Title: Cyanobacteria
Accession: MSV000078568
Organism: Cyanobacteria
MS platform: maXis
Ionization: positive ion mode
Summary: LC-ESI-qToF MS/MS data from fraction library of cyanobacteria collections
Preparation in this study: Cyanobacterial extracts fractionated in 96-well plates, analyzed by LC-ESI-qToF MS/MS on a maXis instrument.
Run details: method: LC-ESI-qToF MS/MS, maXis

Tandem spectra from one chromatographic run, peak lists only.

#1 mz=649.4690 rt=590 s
intense (above 40% of base peak) | 649.4636
moderate (10-40%) | 559.4001	560.4014	646.4766	647.4808
faint (below 10%) | 107.0421	321.2486	520.3611	600.4362	647.4288

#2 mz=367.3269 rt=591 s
intense (above 40% of base peak) | 367.3240
moderate (10-40%) | 161.1255	252.8815	255.2098
faint (below 10%) | 119.0882	129.9913	145.1021	213.1607	231.2146	340.7233

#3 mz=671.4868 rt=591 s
intense (above 40% of base peak) | 671.4854
moderate (10-40%) | 131.0053	262.1715	339.1768	465.2180	551.7838	569.2890	608.4238	612.4713	669.4529

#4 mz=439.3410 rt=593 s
intense (above 40% of base peak) | 439.3391
faint (below 10%) | 107.0830	305.1380	329.2386	369.2081	373.2961	399.3141	403.8250	417.3347	420.3897

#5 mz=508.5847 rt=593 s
intense (above 40% of base peak) | 508.5801
moderate (10-40%) | 256.3009	262.1733	279.0443	467.3603
faint (below 10%) | 136.1204	181.1617	342.1937	452.2484	505.3548

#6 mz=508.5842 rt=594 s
intense (above 40% of base peak) | 508.5779
moderate (10-40%) | 131.0916	253.1519	262.1717	469.3612	505.3486
faint (below 10%) | 137.0998	271.1711	290.2152	314.7384

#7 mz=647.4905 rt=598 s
intense (above 40% of base peak) | 647.4847
moderate (10-40%) | 478.3614	519.3644	559.3950	560.3985	629.4742
faint (below 10%) | 479.3631	520.3663	630.4779	645.4654

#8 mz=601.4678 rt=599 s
intense (above 40% of base peak) | 601.4631
moderate (10-40%) | 599.4517
faint (below 10%) | 141.0217	362.9273	383.2211	393.2370	509.5641	582.3886	599.3801	599.4156

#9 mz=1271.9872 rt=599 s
intense (above 40% of base peak) | 647.4851	648.4867
moderate (10-40%) | 507.3760	519.3646	559.3948	560.4019	629.4771	649.4943
faint (below 10%) | 478.3659	630.4734

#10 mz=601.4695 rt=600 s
intense (above 40% of base peak) | 601.4628
faint (below 10%) | 158.9602	216.0903	244.1407	475.4969	583.4183	598.3963	598.4655	598.8984	599.4603

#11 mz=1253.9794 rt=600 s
intense (above 40% of base peak) | 629.4771	647.4857	648.4860
moderate (10-40%) | 518.4026	519.3652	559.3981	560.4041	630.4822	631.4951	649.4913

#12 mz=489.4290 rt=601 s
intense (above 40% of base peak) | 489.4279
moderate (10-40%) | 147.1207	149.1312	195.1294	199.1169	221.0486	425.3309	473.4356	474.4022
faint (below 10%) | 392.3185

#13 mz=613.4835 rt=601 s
intense (above 40% of base peak) | 613.4807
faint (below 10%) | 265.2693	314.2596	332.2520	489.3449	553.4512	569.3845	597.4508	610.4426	611.4637

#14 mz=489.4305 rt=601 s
intense (above 40% of base peak) | 489.4271
moderate (10-40%) | 212.0508	212.0888
faint (below 10%) | 109.0759	109.1030	135.1173	189.0992	340.7936	384.2086	427.3737

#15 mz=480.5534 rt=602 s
intense (above 40% of base peak) | 480.5506
faint (below 10%) | 95.0862	133.1028	438.3481	441.1265	443.1436	455.3263	477.3426	477.3914	478.5432

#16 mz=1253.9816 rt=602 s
intense (above 40% of base peak) | 518.3937	647.4833	648.4885
moderate (10-40%) | 519.3923	543.4169	559.3882	560.4017	629.4689	631.4874	645.4691

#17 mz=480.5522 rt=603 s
intense (above 40% of base peak) | 480.5497
moderate (10-40%) | 437.3365
faint (below 10%) | 163.1518	225.1117	256.3016	273.2569	409.1989	413.2754	437.3049	442.1254

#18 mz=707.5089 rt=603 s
intense (above 40% of base peak) | 707.5029
moderate (10-40%) | 139.0810	219.0905	345.7417	427.1085	437.2720	466.5453	705.4193	705.4670	705.5394

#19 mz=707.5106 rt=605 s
intense (above 40% of base peak) | 707.5021
moderate (10-40%) | 155.0734	226.9495	292.0495	323.2703	427.1075	578.3853	703.5320	704.5243	705.3951

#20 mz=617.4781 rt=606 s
intense (above 40% of base peak) | 615.4586	617.4739
moderate (10-40%) | 211.0934	447.3464	448.3475	489.3560	529.3828	530.3884	599.4609	614.4789

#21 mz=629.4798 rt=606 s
intense (above 40% of base peak) | 629.4734
moderate (10-40%) | 363.2429	447.3319	462.3713	502.3902	543.4017	544.4019	583.4349	584.4289	627.4582

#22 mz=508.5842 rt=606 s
intense (above 40% of base peak) | 508.5804
moderate (10-40%) | 505.3489
faint (below 10%) | 211.1622	383.2642	414.3764	432.3921	492.5541	506.3034	506.3577	506.3890

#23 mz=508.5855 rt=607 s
intense (above 40% of base peak) | 508.5781
faint (below 10%) | 51.0622	143.0823	163.0781	169.1600	270.3197	278.0914	306.8943	465.3091	505.4218

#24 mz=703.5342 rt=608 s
intense (above 40% of base peak) | 703.5313
moderate (10-40%) | 191.1241	226.9501	237.1383	264.2713	393.2937	430.9155	505.3636	700.5254	701.4663

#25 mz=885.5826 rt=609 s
intense (above 40% of base peak) | 495.2990
moderate (10-40%) | 413.2635	414.2677	494.5643	496.3008	591.2579
faint (below 10%) | 226.9507	362.9176	495.5653	531.2384

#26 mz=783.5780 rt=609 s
intense (above 40% of base peak) | 393.2964	413.2631
moderate (10-40%) | 189.0166	394.2981	414.2664	473.3184	474.3186	781.5050
faint (below 10%) | 301.1412	392.3058

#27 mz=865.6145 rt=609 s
intense (above 40% of base peak) | 393.2959	495.2975
moderate (10-40%) | 226.9532	394.3022	413.2678	414.2682	480.5480	494.5597	496.3024	865.6235

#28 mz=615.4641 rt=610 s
intense (above 40% of base peak) | 613.4765	615.4597
moderate (10-40%) | 233.1126	351.2095	487.3752	488.3871	529.3867	569.4195	570.4252	598.4562

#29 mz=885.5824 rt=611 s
intense (above 40% of base peak) | 494.5623	495.2994	496.3000	591.2623
moderate (10-40%) | 413.2661	451.3710	495.5608	531.2368	609.2698	885.5765

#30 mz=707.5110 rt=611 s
intense (above 40% of base peak) | 707.5049
faint (below 10%) | 162.0349	226.9496	324.1366	645.4559	669.5743	703.5328	704.5240	705.4549	705.4910

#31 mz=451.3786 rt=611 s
intense (above 40% of base peak) | 451.3730
moderate (10-40%) | 413.2661
faint (below 10%) | 186.1842	199.1445	213.1362	226.2626	244.9183	256.2726	413.3377	414.2674

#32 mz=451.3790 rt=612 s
intense (above 40% of base peak) | 451.3759
moderate (10-40%) | 413.2616
faint (below 10%) | 118.0868	133.1013	142.9905	147.0793	149.0971	229.2395	413.3371	449.3854

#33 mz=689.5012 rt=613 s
intense (above 40% of base peak) | 689.4952
moderate (10-40%) | 561.3778	601.4077	602.4130	671.4740	687.4869
faint (below 10%) | 520.3670	562.3723	641.4434	672.4960

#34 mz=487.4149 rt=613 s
intense (above 40% of base peak) | 487.4122
faint (below 10%) | 172.1241	226.9521	360.3181	387.2729	400.3176	451.4059	468.4187	485.3635	485.5006

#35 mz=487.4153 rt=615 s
intense (above 40% of base peak) | 487.4108
moderate (10-40%) | 468.4055
faint (below 10%) | 131.0828	157.0975	246.1537	358.3410	371.3267	426.4067	473.4286	485.3759

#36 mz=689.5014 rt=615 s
intense (above 40% of base peak) | 689.5021
moderate (10-40%) | 339.1833	353.1950	441.3337	561.3710	601.3986	602.4115	687.4781
faint (below 10%) | 95.0958	671.4926

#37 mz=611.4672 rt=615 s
intense (above 40% of base peak) | 611.4630
moderate (10-40%) | 609.4937
faint (below 10%) | 137.0045	373.2909	385.3207	524.4079	569.4081	570.3675	577.8450	609.4547

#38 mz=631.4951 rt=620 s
intense (above 40% of base peak) | 629.4754	631.4908
moderate (10-40%) | 211.0924	461.3600	462.3661	463.3731	491.3705	494.3539	613.4786	614.4855

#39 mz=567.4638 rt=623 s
intense (above 40% of base peak) | 567.4631
moderate (10-40%) | 226.9516	264.2695	362.9266	393.3307	430.9114	437.3262	465.3545	466.3615	565.4772

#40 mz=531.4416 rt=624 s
intense (above 40% of base peak) | 531.4405
moderate (10-40%) | 226.9491
faint (below 10%) | 158.9671	193.0889	251.2107	315.3124	345.6873	438.4851	515.4601	529.4358

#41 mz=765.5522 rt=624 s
intense (above 40% of base peak) | 765.5476
moderate (10-40%) | 226.9542
faint (below 10%) | 151.0579	264.2721	303.2512	336.9253	428.3872	429.3723	631.4890	762.6117

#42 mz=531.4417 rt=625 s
intense (above 40% of base peak) | 531.4423
moderate (10-40%) | 107.0773	187.1477	237.1452	471.1141	528.4401	529.3731
faint (below 10%) | 226.9508	351.3088	529.4177

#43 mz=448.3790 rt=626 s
intense (above 40% of base peak) | 448.3762
faint (below 10%) | 149.1043	167.1048	176.9885	184.8940	195.1292	264.2647	277.1828	341.1090	373.3467

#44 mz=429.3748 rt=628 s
intense (above 40% of base peak) | 429.3717
moderate (10-40%) | 163.1129	226.9481	357.3125	411.3632
faint (below 10%) | 109.1002	145.0977	159.1150	225.2248	427.3109

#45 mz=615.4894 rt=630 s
intense (above 40% of base peak) | 615.4827
moderate (10-40%) | 351.2129	352.2226	613.4691
faint (below 10%) | 95.0861	291.1909	365.2613	489.3539	599.5265	600.4550

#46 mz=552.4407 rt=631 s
intense (above 40% of base peak) | 230.0402	508.3337	509.3179	552.4352
moderate (10-40%) | 289.2355	344.2558	360.2862	422.3313	440.3524	511.3141

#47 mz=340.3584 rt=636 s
intense (above 40% of base peak) | 340.3546
moderate (10-40%) | 338.3416
faint (below 10%) | 212.2020	233.0766	240.2277	254.2920	265.2786	303.2992	321.3113	338.3946

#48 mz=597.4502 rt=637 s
intense (above 40% of base peak) | 597.4496
moderate (10-40%) | 594.5076
faint (below 10%) | 152.0572	180.9881	181.0818	259.0847	323.0489	359.2083	434.2557	552.7711

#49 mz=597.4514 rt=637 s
intense (above 40% of base peak) | 597.4512
faint (below 10%) | 171.1388	226.9493	295.9477	332.2542	362.9321	402.2785	530.3923	594.4362	595.4031

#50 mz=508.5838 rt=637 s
intense (above 40% of base peak) | 508.5812
faint (below 10%) | 238.8984	256.3089	270.3183	371.3584	393.2303	505.3405	505.4054	506.3736	506.5676

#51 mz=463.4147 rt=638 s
intense (above 40% of base peak) | 463.4114
moderate (10-40%) | 158.9645	226.9526	242.2823	375.3271	389.8356	400.8008	410.4814	421.2941	461.3954

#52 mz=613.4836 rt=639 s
intense (above 40% of base peak) | 613.4786
moderate (10-40%) | 611.4612
faint (below 10%) | 122.1001	226.9484	273.1454	310.8814	322.9850	487.3533	523.2742	572.4757

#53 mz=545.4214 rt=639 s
intense (above 40% of base peak) | 545.4178
moderate (10-40%) | 295.2184	543.4003
faint (below 10%) | 123.1205	323.1456	334.1719	405.2113	479.4460	508.3710	543.4799

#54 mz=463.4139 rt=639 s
intense (above 40% of base peak) | 463.4107
moderate (10-40%) | 167.0571	205.1241	226.9583	242.2853	270.3108	315.2941	432.3501	460.3685	461.3969

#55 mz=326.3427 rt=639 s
intense (above 40% of base peak) | 326.3404
faint (below 10%) | 95.0862	97.0996	132.1035	139.0413	158.1522	172.1686	284.3017	313.3428	324.2557

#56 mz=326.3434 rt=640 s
intense (above 40% of base peak) | 326.3408
faint (below 10%) | 88.0986	109.0979	125.1316	153.1267	158.9630	223.0918	260.1686	284.2860	286.3232

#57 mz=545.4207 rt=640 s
intense (above 40% of base peak) | 545.4154
moderate (10-40%) | 161.0891	292.2336	419.2828	542.4594	543.3967	543.4318
faint (below 10%) | 233.1192	390.2357	419.3224

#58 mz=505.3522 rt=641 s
intense (above 40% of base peak) | 502.4272	503.4204	505.3510
moderate (10-40%) | 192.1297	285.1121	320.8667	374.2975	388.8638	423.3383	503.3403

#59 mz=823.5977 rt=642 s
intense (above 40% of base peak) | 823.5906
moderate (10-40%) | 249.1735	599.4106	819.5096	821.4967
faint (below 10%) | 225.1062	226.8895	226.9524	754.7001	821.6115

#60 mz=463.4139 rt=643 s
intense (above 40% of base peak) | 242.2879	463.4098
moderate (10-40%) | 203.1394	224.1963	226.9534	305.1044	393.2577	443.3701	446.4052	461.3954
